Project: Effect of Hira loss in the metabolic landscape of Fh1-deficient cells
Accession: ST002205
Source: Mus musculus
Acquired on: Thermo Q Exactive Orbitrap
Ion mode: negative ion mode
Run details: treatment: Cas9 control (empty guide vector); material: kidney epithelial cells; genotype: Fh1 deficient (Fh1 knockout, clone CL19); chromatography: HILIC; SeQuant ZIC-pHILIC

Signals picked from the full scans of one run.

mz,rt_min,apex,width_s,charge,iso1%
91.022,12.11,1.7e6,13,-,-
93.035,12.11,1.1e6,14,-,-
89.024,12.17,1.5e6,266,-,-
96.970,12.19,4.0e7,8,1,0
101.061,12.19,2.0e6,9,-,-
152.987,12.19,1.6e6,8,1,3
168.991,12.24,9.8e6,9,1,3
166.055,12.24,5.0e6,6,-,-
266.968,12.24,2.4e6,9,1,4
96.970,12.26,3.4e7,7,-,-
96.970,12.32,3.1e7,8,-,-
101.061,12.32,2.0e6,5,-,-
93.035,12.32,1.0e6,19,-,-
289.116,12.34,1.2e7,8,1,10
166.055,12.34,4.7e6,6,-,-
387.093,12.34,1.4e6,8,1,14
565.049,12.36,1.4e7,9,1,17
166.055,12.40,4.7e6,10,-,-
96.970,12.42,2.8e7,6,-,-
101.061,12.42,2.0e6,9,-,-
157.124,12.42,2.0e6,85,-,-
143.108,12.42,1.6e6,16,-,-
94.981,12.44,3.2e6,42,-,-
139.007,12.44,2.4e6,8,-,-
175.036,12.44,1.9e6,5,1,7
175.036,12.48,2.3e6,6,1,6
157.124,12.48,1.7e6,6,-,-
132.030,12.48,1.4e6,9,1,4
196.895,12.54,4.9e6,64,-,-
216.982,12.56,1.1e6,10,1,8
166.055,12.57,4.7e6,8,-,-
78.959,12.57,2.6e6,7,-,-
101.061,12.57,1.9e6,6,-,-
357.000,12.63,1.2e6,9,1,7
402.996,12.63,1.2e6,22,-,-
259.023,12.65,3.6e6,9,1,6
157.124,12.65,1.8e6,8,-,-
101.061,12.67,2.0e6,19,-,-
168.981,12.71,1.6e6,9,1,3
184.986,12.73,2.4e6,9,-,-
505.990,12.79,4.2e6,23,1,11
170.997,12.92,2.3e6,30,-,-
166.055,12.94,4.7e6,22,-,-
139.007,12.94,2.1e6,13,-,-
78.959,12.94,1.7e6,16,-,-
236.024,12.96,8.8e6,8,1,7
101.061,12.96,1.9e6,8,-,-
138.971,13.02,2.5e6,9,1,3
88.988,13.02,1.2e6,7,-,-
194.937,13.10,3.6e6,69,-,-
157.124,13.10,1.8e6,53,-,-
194.928,13.16,3.9e7,8,1,0
96.960,13.16,2.0e7,17,1,0
264.943,13.20,3.0e6,8,1,3
174.938,13.20,1.9e6,20,-,-
93.035,13.20,1.1e6,16,-,-
96.970,13.22,1.3e7,43,-,-
166.055,13.22,4.5e6,8,-,-
78.959,13.22,1.6e6,12,-,-
254.904,13.22,1.2e6,21,-,-
166.975,13.22,1.2e6,9,-,-
101.061,13.24,1.9e6,13,-,-
173.009,13.25,2.0e6,9,1,6
129.020,13.25,1.1e6,9,1,6
154.966,13.33,1.0e6,12,-,-
139.007,13.39,1.6e6,12,-,-
78.959,13.41,1.3e6,13,-,-
170.997,13.51,2.2e6,20,-,-
194.947,13.59,3.2e6,82,-,-
176.936,13.59,1.6e6,83,-,-
139.007,13.61,2.3e6,16,-,-
170.997,13.66,2.3e6,9,-,-
166.055,13.70,4.3e6,22,-,-
91.022,13.72,1.8e6,139,-,-
254.914,13.80,2.0e6,80,-,-
101.061,13.82,2.0e6,15,-,-
422.089,13.92,6.4e6,9,1,16
196.895,13.96,5.1e6,84,-,-
166.055,14.00,4.3e6,11,-,-
101.061,14.03,1.9e6,7,-,-
93.035,14.03,1.0e6,6,-,-
579.029,14.13,1.1e7,9,1,17
166.055,14.13,4.2e6,6,-,-
157.124,14.17,1.8e6,456,-,-
96.970,14.21,6.7e6,21,-,-
237.008,14.23,1.7e6,8,1,8
101.061,14.25,1.9e6,12,-,-
166.055,14.37,4.3e6,35,-,-
170.997,14.37,2.5e6,55,-,-
93.035,14.39,1.0e6,32,-,-
101.061,14.42,2.0e6,14,-,-
274.873,14.42,1.4e6,66,-,-
96.970,14.52,5.8e6,6,-,-
94.981,14.66,3.2e6,120,-,-
145.098,14.72,1.8e6,14,1,7
101.061,14.80,1.9e6,5,-,-
234.992,14.80,1.0e6,9,1,8
96.970,14.81,5.4e6,6,-,-
194.906,14.81,5.2e6,137,-,-
166.055,14.85,4.0e6,8,-,-
